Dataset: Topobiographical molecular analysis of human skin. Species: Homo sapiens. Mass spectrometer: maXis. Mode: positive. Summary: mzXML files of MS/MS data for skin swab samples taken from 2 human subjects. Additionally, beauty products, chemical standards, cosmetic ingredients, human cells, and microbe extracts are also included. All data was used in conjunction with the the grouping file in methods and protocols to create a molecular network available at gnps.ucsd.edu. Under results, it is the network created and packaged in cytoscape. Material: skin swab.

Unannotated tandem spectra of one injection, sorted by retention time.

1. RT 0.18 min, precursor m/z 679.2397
strong (>30%): 337.1017 365.1348 366.1364
medium (5-30%): 279.2134 290.8568 338.1069 355.0944 367.1403 399.0801 659.5532

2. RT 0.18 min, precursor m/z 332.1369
strong (>30%): 105.0317 149.0593
medium (5-30%): 106.0393 150.0602 226.1102 315.1194 326.2650
weak (<5%): 149.0290 151.0956 315.2451

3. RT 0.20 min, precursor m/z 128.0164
strong (>30%): 110.0072 128.0181
medium (5-30%): 93.0440 109.9441 110.9742 111.0094 111.0391 112.0060 113.0341 125.9859

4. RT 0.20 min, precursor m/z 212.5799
strong (>30%): 125.9855 143.9949
medium (5-30%): 105.0324 110.0701 123.0386 167.0126 199.0443 204.0655 210.1165 211.0239

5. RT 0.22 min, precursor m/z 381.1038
strong (>30%): 203.0518 381.1085
medium (5-30%): 200.0402 236.0446 276.0776 277.0354 295.2118
weak (<5%): 247.0183 278.0567 293.0028

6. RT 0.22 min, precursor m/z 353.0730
strong (>30%): 353.0776
medium (5-30%): 110.0692 156.0786 200.0402 203.0517 218.0493 219.0805 248.0377 248.0665 283.0278

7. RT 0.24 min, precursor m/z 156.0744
strong (>30%): 110.0710 156.0764
medium (5-30%): 111.0737
weak (<5%): 93.0454 95.0580 112.0836 113.0709

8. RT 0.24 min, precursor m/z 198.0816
strong (>30%): 198.0834
medium (5-30%): 139.0489 153.0618 179.0861 181.0579
weak (<5%): 110.0712 121.0370 138.0515 152.0792 196.0976

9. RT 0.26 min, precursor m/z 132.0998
strong (>30%): 132.1015
medium (5-30%): 112.0872 115.0871 116.0697 130.0486 130.0958
weak (<5%): 103.0547 113.0887 116.0328 117.0716

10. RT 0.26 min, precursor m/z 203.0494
strong (>30%): 188.0700 203.0521
medium (5-30%): 118.0637 146.0585
weak (<5%): 115.0510 132.1001 144.0800 157.1326 159.0917 170.0601

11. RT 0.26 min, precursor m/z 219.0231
strong (>30%): 219.0251
medium (5-30%): 132.1013 143.0410 176.0332 176.1199 187.0596 198.0665 200.0424 201.1207 217.1041

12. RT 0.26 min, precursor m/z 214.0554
strong (>30%): 214.0574
medium (5-30%): 110.0710 130.0486 156.0771 192.0578 195.0876 197.0716 212.0916
weak (<5%): 174.9960 212.0170

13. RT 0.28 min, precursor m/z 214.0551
strong (>30%): 214.0581
medium (5-30%): 106.0476 110.0733 122.0715 130.0483 145.0537 152.0310 170.0592 173.0681 176.0509

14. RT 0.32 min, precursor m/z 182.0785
strong (>30%): 123.0434 136.0750 165.0545 182.0799
medium (5-30%): 95.0490 119.0495 123.0783 147.0455 165.0921 166.0564

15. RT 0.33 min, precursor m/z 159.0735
strong (>30%): 113.0711 157.0819 159.0756
medium (5-30%): 111.0713 114.0534 115.0827 116.0709 130.0680 141.0911 157.1102

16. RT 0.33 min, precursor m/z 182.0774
strong (>30%): 119.0499 123.0433 136.0755 165.0541 166.0583 182.0813
medium (5-30%): 125.0603 137.0833 147.0438 165.0925

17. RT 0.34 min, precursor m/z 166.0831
strong (>30%): 120.0801 166.0852
medium (5-30%): 102.0471 103.0543 121.0843 123.0432 147.0448 149.0585
weak (<5%): 104.0602 106.0484

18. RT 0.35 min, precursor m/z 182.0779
strong (>30%): 136.0749 165.0526 182.0805
medium (5-30%): 91.0545 92.0570 119.0498 123.0431 147.0443 155.0717 165.0926

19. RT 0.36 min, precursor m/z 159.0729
strong (>30%): 113.0709 157.0809 159.0752
medium (5-30%): 105.0365 111.0741 115.0854 116.0533 123.0479 125.0585 141.0906

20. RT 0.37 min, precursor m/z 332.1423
strong (>30%): 149.0585
medium (5-30%): 105.0326 150.0633 203.0515 285.2740 316.1254
weak (<5%): 132.0976 137.0624 200.0413 315.1170

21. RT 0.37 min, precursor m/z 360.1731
strong (>30%): 163.0747
medium (5-30%): 105.0332 164.0789
weak (<5%): 119.0496 147.0455 191.1388 227.0920 233.0878 268.0392 343.1499

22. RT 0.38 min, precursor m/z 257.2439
strong (>30%): 130.0494 257.2458
medium (5-30%): 117.0909 131.0533 163.0727 222.1250 239.1291 255.1393
weak (<5%): 105.0327 236.0682

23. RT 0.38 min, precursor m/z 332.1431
strong (>30%): 149.0586
medium (5-30%): 105.0320 150.0628 167.0708 203.0523 204.0604 268.2736 285.2797 303.2849 315.1273

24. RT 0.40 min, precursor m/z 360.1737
strong (>30%): 163.0750
medium (5-30%): 105.0331 164.0773
weak (<5%): 183.0942

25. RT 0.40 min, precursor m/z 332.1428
strong (>30%): 105.0330 149.0594
medium (5-30%): 132.1019 150.0627 285.2764 315.1223
weak (<5%): 150.9623 167.0624 205.0892 286.2850

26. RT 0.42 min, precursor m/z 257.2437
strong (>30%): 130.0496 257.2469
medium (5-30%): 99.0820 117.0895 125.0030 183.9323 202.0031 220.2149 237.2235 240.1253

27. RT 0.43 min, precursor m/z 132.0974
strong (>30%): 130.0492
medium (5-30%): 76.0966 86.0928 95.0569 112.0891 115.0724 116.0362
weak (<5%): 100.0441

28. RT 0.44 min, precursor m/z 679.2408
strong (>30%): 337.1057 365.1335
medium (5-30%): 338.1050 366.1396 367.1344
weak (<5%): 243.0903 249.9859 261.0158 323.0482 489.9723

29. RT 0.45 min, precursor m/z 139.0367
strong (>30%): 121.0392
medium (5-30%): 93.0443 94.0390 112.0848 118.0407 119.0516 123.0810 127.0496 130.9856
weak (<5%): 122.0387

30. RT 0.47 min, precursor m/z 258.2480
strong (>30%): 105.0311 108.0861 109.1034 153.1244 179.1095 201.9945 205.1830 207.1327 239.0895 258.2499

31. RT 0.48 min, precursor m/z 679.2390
strong (>30%): 337.1035 338.1075 365.1341 366.1365
medium (5-30%): 291.0771 367.1394 582.2338
weak (<5%): 138.0548 269.0228 320.9931

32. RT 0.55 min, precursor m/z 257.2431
strong (>30%): 257.2457
medium (5-30%): 111.0810 135.1180 146.0779 149.1358 163.0728 174.1540 219.0381 219.2113 234.1172

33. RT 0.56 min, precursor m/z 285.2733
strong (>30%): 285.2764
medium (5-30%): 97.0991 106.0475 135.1141 139.0401 153.1270 219.2075 248.2444 253.1298 266.2543

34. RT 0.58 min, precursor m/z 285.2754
strong (>30%): 285.2788
medium (5-30%): 120.0799 150.1328 163.1563 195.0922 197.0548 205.2001 243.2339 265.2480 267.1608

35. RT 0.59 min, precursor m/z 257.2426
strong (>30%): 103.0733 110.0733 117.0916 132.9528 163.0755 188.0725 195.0504 197.0780 235.0610 238.2339

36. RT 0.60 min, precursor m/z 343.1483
strong (>30%): 105.0321 163.0744
medium (5-30%): 164.0767 183.0972
weak (<5%): 106.0372 158.1543 187.9825 301.0693 308.7624 310.2209

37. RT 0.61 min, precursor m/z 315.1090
strong (>30%): 149.0591
medium (5-30%): 105.0327 150.0642 157.0853 313.3137
weak (<5%): 106.0402 177.0888 185.1340 244.0925 300.0320

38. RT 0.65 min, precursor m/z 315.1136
strong (>30%): 149.0587
medium (5-30%): 105.0319 108.9933 150.0625 171.1003 177.0916 269.0717 297.1220 301.8391
weak (<5%): 192.9790

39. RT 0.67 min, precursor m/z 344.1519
strong (>30%): 105.0328 163.0744
medium (5-30%): 106.0340 164.0759 183.0979
weak (<5%): 178.0983 256.0385 271.0974 288.0863 327.2172

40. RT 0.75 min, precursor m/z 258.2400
strong (>30%): 103.0734 113.0573 123.1163 173.1573 181.1579 187.1658 217.0284 222.2317 223.0831 229.0827

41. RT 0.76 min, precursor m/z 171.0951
strong (>30%): 171.0984
medium (5-30%): 109.0640 130.9651 148.0380 151.0380 152.9573 153.0859 155.0693 155.1058 169.0871

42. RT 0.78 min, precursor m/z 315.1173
strong (>30%): 149.0596
medium (5-30%): 105.0334 106.0373 150.0621
weak (<5%): 106.0742 146.0442 157.0866 158.0544 185.0015 209.0659

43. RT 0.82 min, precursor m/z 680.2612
strong (>30%): 337.1024 365.1348
medium (5-30%): 307.2692 338.1053 339.1161 366.1383 367.1363 399.1041 459.9834 497.2873

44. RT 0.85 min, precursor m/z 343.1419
strong (>30%): 105.0329 163.0751
medium (5-30%): 106.0381 106.0578 164.0775 183.0964 184.0967 185.1746
weak (<5%): 249.1662 341.2584

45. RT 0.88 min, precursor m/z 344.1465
strong (>30%): 105.0330 163.0750
medium (5-30%): 106.0375 164.0739 165.0819 183.1022 185.0529
weak (<5%): 121.0667 146.9900 243.0159

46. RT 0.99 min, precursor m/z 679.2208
strong (>30%): 337.1013 365.1347 366.1393
medium (5-30%): 204.9184 306.2281 332.9681 338.1057 367.0435 367.1400 642.1466

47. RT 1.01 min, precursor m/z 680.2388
strong (>30%): 337.1029 365.1349 366.1372
medium (5-30%): 163.0702 164.0797 268.0360 338.1076 365.2670 367.1418 533.5262

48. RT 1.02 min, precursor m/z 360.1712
strong (>30%): 163.0746
medium (5-30%): 105.0331 164.0784
weak (<5%): 106.0363

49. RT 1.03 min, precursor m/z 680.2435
strong (>30%): 337.1033 365.1336
medium (5-30%): 219.0335 239.1574 338.1040 365.2328 366.1377 379.0005 417.2833 524.9778

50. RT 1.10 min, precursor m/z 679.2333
strong (>30%): 337.1019 365.1352
medium (5-30%): 338.1084 343.1851 363.1194 366.1411 502.2386 641.1242
weak (<5%): 182.9306 201.0802

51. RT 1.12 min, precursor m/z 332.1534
strong (>30%): 105.0332 149.0590
medium (5-30%): 106.0388 146.8575 150.0613 171.1005 233.9773 243.1028 245.0783 259.0475

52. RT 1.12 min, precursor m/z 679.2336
strong (>30%): 337.1026 365.1333 366.1359
medium (5-30%): 105.0345 132.1144 199.0695 338.1078 339.3288 365.1947 524.3538

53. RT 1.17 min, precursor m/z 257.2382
strong (>30%): 97.1059 103.0752 140.1183 177.1659 184.0564 197.0104 232.1502 239.1288
medium (5-30%): 111.0832 145.1255

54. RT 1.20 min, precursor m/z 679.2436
strong (>30%): 337.1041 365.1330
medium (5-30%): 149.0557 200.0919 221.0803 277.1411 338.1047 366.1373 367.1366 588.9941

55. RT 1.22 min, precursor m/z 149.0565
strong (>30%): 149.0590
medium (5-30%): 95.0840 105.0322 106.0332 115.0233 118.0494 130.0884 132.0042 139.0002

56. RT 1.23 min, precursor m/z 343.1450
strong (>30%): 105.0333 163.0747
medium (5-30%): 106.0385 123.0435 146.0683 157.0811 164.0779 175.1419 210.0761 341.2698

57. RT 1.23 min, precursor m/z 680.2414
strong (>30%): 337.1035 365.1340
medium (5-30%): 190.0435 338.1072 365.1805 366.1367 367.1389 368.1335 369.1158 603.7827

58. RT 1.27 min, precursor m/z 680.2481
strong (>30%): 337.1023 365.1336
medium (5-30%): 338.1093 339.1111 366.1365 513.1641
weak (<5%): 137.0428 296.0915 475.2753 632.0244

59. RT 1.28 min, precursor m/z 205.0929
strong (>30%): 188.0697
medium (5-30%): 115.0525 117.0580 118.0640 146.0586 159.0892 189.0730
weak (<5%): 103.0552 143.0742 205.0957

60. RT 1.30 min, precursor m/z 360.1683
strong (>30%): 105.0340 163.0743
medium (5-30%): 164.0800 165.0538
weak (<5%): 147.9799 148.0307 149.9600 163.1360 250.0826 296.0916

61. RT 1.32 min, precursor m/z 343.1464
strong (>30%): 105.0328 163.0742
medium (5-30%): 164.0786 183.0982
weak (<5%): 106.0363 115.0894 128.0600 163.8555 190.1257 308.1130

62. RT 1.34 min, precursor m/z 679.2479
strong (>30%): 337.1019 365.1351
medium (5-30%): 164.0820 338.1029 339.1046 366.1404 367.1383
weak (<5%): 261.1026 273.0849 335.1773

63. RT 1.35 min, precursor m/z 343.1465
strong (>30%): 105.0329 163.0750
medium (5-30%): 118.0645 157.0811 164.0797 181.0766 183.0980 209.0256 285.0776 290.9992

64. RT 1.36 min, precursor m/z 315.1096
strong (>30%): 105.0335 149.0589
medium (5-30%): 118.0170 150.0647 157.0800 177.0891 183.1027 207.1014 227.0859 273.0653

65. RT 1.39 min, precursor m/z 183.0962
strong (>30%): 183.0979
medium (5-30%): 97.9684 123.0788 124.0397 125.0550 141.9579 143.0516 159.9679 165.0907 181.0833

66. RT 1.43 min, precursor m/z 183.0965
strong (>30%): 97.9688 183.0983
medium (5-30%): 113.9618 125.9865 139.0729 141.9601 142.9595 159.9690 165.0892 181.0424

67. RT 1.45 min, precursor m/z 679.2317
strong (>30%): 337.1045 365.1354
medium (5-30%): 338.1112 357.1093 366.1365 658.1451
weak (<5%): 105.0325 338.1891 399.4022 514.8910

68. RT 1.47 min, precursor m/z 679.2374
strong (>30%): 337.1031 338.1078 365.1342
medium (5-30%): 318.0260 335.0064 355.1321 366.1396 367.1375 525.2100 573.0171

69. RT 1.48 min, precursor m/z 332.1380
strong (>30%): 149.0585
medium (5-30%): 105.0328 150.0645
weak (<5%): 107.8796 137.0755 173.0459 205.0492 233.1537 313.2584 313.3102

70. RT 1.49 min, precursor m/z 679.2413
strong (>30%): 337.1023 365.1350
medium (5-30%): 163.0700 319.9290 337.1712 338.1036 339.1090 366.1398 367.1298 372.2417

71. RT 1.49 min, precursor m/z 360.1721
strong (>30%): 105.0332 163.0747
medium (5-30%): 140.0452 164.0765 193.0786
weak (<5%): 191.0946 211.1060 245.0719 331.2215 336.9668

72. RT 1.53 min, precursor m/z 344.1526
strong (>30%): 105.0331 163.0742
medium (5-30%): 164.0767
weak (<5%): 106.0373 155.0396 163.1082 171.1004 202.0370 222.0183 335.1410

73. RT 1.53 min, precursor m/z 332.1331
strong (>30%): 149.0597
medium (5-30%): 105.0326 148.9981 150.0628 151.0628 167.0690 171.0965 173.0146 295.1974 303.1153

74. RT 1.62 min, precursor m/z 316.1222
strong (>30%): 149.0591
medium (5-30%): 105.0331 141.0942 150.0628 177.0916 180.9514 205.1660 212.0111 214.9771 237.2516

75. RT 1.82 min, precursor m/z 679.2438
strong (>30%): 337.1025 365.1363
medium (5-30%): 338.1040 366.1374
weak (<5%): 109.0287 215.1170 288.1978 368.1449 389.0597 475.0327

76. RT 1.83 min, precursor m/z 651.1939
strong (>30%): 337.1027
medium (5-30%): 199.0666 247.1304 270.9470 338.1068 339.1070 341.1512 365.1349 441.3127 536.1787

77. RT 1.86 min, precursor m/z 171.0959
strong (>30%): 141.0539 171.0986
medium (5-30%): 99.0839 108.0325 125.0586 126.0294 130.0907 142.0562 150.0136 169.0486

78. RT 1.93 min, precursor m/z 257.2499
strong (>30%): 97.0677 111.0432 122.9883 155.0716 181.0465 195.1727 237.0484 239.1220 242.1890 255.2343

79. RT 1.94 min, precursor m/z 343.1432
strong (>30%): 105.0328 163.0748
medium (5-30%): 105.0650 106.0360 120.9726 125.0629 164.0789 181.0513 207.0898 221.9441

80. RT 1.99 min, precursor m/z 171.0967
strong (>30%): 141.0543 169.0470 171.0983
medium (5-30%): 95.0529 109.0255 111.0467 125.0593 138.0407 142.0545 169.0838

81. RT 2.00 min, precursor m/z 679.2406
strong (>30%): 337.1021 365.1344
medium (5-30%): 338.1051 339.1057 366.1386
weak (<5%): 110.0670 138.9907 206.0867 310.2873 367.1366

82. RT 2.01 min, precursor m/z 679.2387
strong (>30%): 337.1040 365.1339
medium (5-30%): 338.1086 363.7256 366.1398 367.1427 374.0852 392.1087 430.2605 463.0029

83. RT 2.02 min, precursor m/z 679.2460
strong (>30%): 337.1030 365.1352 366.1370
medium (5-30%): 338.1062 367.1368
weak (<5%): 291.0807 339.1106 428.0943 484.0888

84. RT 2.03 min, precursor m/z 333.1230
strong (>30%): 149.0587
medium (5-30%): 105.0336 122.0356 129.1016 137.0562 150.0612 160.0956 167.0686 207.0298 331.0987

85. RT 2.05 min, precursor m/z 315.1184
strong (>30%): 105.0324 149.0589
medium (5-30%): 106.0378 110.0295 118.0408 150.0625 178.9991 194.0700 209.0788 263.0907

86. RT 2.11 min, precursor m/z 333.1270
strong (>30%): 105.0326 149.0581 167.0701
medium (5-30%): 99.0443 137.0573 150.0612 168.0737 168.9589 193.0805 303.1232

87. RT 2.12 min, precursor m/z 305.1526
strong (>30%): 137.0602 305.1561
medium (5-30%): 122.0369 138.0630 152.0583 153.0706 253.0791 273.1103 285.2763 286.1844

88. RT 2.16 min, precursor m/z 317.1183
strong (>30%): 105.0328 149.0593
medium (5-30%): 150.0651 151.0600 167.0683 197.0810 209.0806 227.0922 263.0868 264.0882

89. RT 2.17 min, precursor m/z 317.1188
strong (>30%): 149.0594
medium (5-30%): 105.0328 150.0622 167.0668 194.0551 197.0799 221.0831 241.1136 263.0878 281.0985

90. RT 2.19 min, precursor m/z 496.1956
strong (>30%): 185.0797
medium (5-30%): 125.0573 153.0547 154.0569 181.0514 186.0842 281.1355 293.0901 299.1102 317.1211

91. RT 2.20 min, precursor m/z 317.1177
strong (>30%): 105.0327 149.0588
medium (5-30%): 150.0624 182.0588 195.0673 197.0807 209.0786 221.0832 227.0916 264.0942

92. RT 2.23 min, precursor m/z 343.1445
strong (>30%): 105.0326 163.0753
medium (5-30%): 106.0382 133.0843 139.0401 153.0542 164.0792 181.0499 209.0199 268.0717

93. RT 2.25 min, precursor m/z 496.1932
strong (>30%): 185.0808
medium (5-30%): 133.0500 153.0549 197.0816 209.0798 227.0902 281.0997 299.1108 317.1234 347.1331

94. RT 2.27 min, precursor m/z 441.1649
strong (>30%): 441.1699
medium (5-30%): 137.0220 159.0357 163.0739 209.0802 210.0860 215.0850 254.0669 265.1420 328.1604

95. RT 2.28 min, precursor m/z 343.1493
strong (>30%): 105.0332 163.0748
medium (5-30%): 133.0844 164.0797 181.0488 327.1983 341.1577
weak (<5%): 106.0385 221.1315 226.0265

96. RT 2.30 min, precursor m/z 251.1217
strong (>30%): 251.1244
medium (5-30%): 105.0712 141.0706 143.1064 234.1446 249.1134
weak (<5%): 126.9780 175.0841 189.9833 193.0861

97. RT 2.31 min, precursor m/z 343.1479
strong (>30%): 105.0331 163.0745
medium (5-30%): 106.0346 120.0800 145.0968 164.0764 181.0488 205.0351 333.1422 341.1861

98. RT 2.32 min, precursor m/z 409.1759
strong (>30%): 409.1812
medium (5-30%): 227.0260 250.0741 251.1284 268.0851 278.1581 293.1501 305.0950 359.2427 388.6600

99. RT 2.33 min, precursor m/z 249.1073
strong (>30%): 249.1112
medium (5-30%): 102.0466 115.0530 116.0607 134.1008 141.0659 179.0523 187.0725 196.1016 208.9395

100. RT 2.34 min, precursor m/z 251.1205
strong (>30%): 251.1237
medium (5-30%): 105.0310 187.0730 249.1120
weak (<5%): 115.0553 173.0471 195.1034 205.0871 217.1432 221.1216

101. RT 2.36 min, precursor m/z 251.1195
strong (>30%): 187.0753 249.1113
medium (5-30%): 144.0569 155.0594 159.0784 175.0736 189.1266 194.0413 207.1358 222.0658

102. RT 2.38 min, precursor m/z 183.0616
strong (>30%): 123.0429 140.0443 153.0536 155.0701 170.0569
medium (5-30%): 125.0579 154.0615 159.9704 181.0477 183.0654

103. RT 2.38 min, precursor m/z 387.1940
strong (>30%): 119.0860 207.1372
medium (5-30%): 105.0692 108.0904 123.0795 149.0938 163.1110 189.1275 208.1395 371.2260

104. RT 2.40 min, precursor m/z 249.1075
strong (>30%): 249.1110
medium (5-30%): 115.0532 144.0569 169.0133 187.0736 189.0893 193.0842 213.1098 231.1059 247.0880

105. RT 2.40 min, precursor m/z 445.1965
strong (>30%): 247.1283 265.1421 266.1468
medium (5-30%): 159.0799 172.0822 199.1087 248.1312 267.1459 283.1703 443.2388

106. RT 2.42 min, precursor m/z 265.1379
strong (>30%): 249.1112 265.1390
medium (5-30%): 123.0810 141.0656 159.0750 161.0957 169.0934 175.0773 189.0882 207.0995

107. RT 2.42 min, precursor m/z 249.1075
strong (>30%): 249.1111
medium (5-30%): 115.0539 117.0686 129.0686 162.0687 187.0814 204.0776 220.0792 221.1127 224.0372

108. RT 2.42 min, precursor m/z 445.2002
strong (>30%): 265.1417
medium (5-30%): 105.0691 111.0433 159.1151 193.0879 229.1175 235.1327 247.1302 248.1341 266.1480

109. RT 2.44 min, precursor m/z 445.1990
strong (>30%): 247.1301 265.1429
medium (5-30%): 111.0462 147.0799 156.0936 193.0820 196.1070 229.1208 266.1466
weak (<5%): 157.0636

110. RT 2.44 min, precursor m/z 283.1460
strong (>30%): 281.1340 283.1492
medium (5-30%): 95.0529 125.0941 149.1017 153.1244 189.0526 206.0659 251.0878 265.1412

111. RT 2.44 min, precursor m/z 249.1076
strong (>30%): 249.1113
medium (5-30%): 115.0552 116.0640 141.0667 147.0357 155.0518 187.0688 216.0782 219.1010 247.1272

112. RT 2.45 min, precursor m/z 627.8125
strong (>30%): 283.1507 627.8168
medium (5-30%): 187.1049 284.1543 311.1388 352.1532 365.1364 366.1388 367.1299 480.2133

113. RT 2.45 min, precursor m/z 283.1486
strong (>30%): 283.1520
medium (5-30%): 132.0549 151.0697 193.1255 222.0330 227.0779 229.0193 251.0853 265.1413 281.1336

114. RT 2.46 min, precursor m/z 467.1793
strong (>30%): 116.9632 153.1297 154.1298 200.1058 205.0463 223.0651 265.1368 267.1500 327.0735 434.8544

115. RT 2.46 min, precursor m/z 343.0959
strong (>30%): 163.0744
medium (5-30%): 105.0333 106.0347 164.0771 165.0785 181.0481 181.0812
weak (<5%): 137.0219 245.0408 265.0782

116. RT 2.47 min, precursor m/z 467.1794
strong (>30%): 153.1269 181.0441 192.0882 211.1350 213.0982 221.1120 265.1424 267.1551 304.0595 456.4851

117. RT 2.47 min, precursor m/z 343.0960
strong (>30%): 105.0338 163.0746 181.0503
medium (5-30%): 164.0772 181.0799 182.0537 267.0992 283.0236 283.0972 341.1944

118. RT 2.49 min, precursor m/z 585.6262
strong (>30%): 129.1030 199.0684 217.0861 249.1100 253.0885 267.1216 267.1559 365.1324 480.2183 579.2948
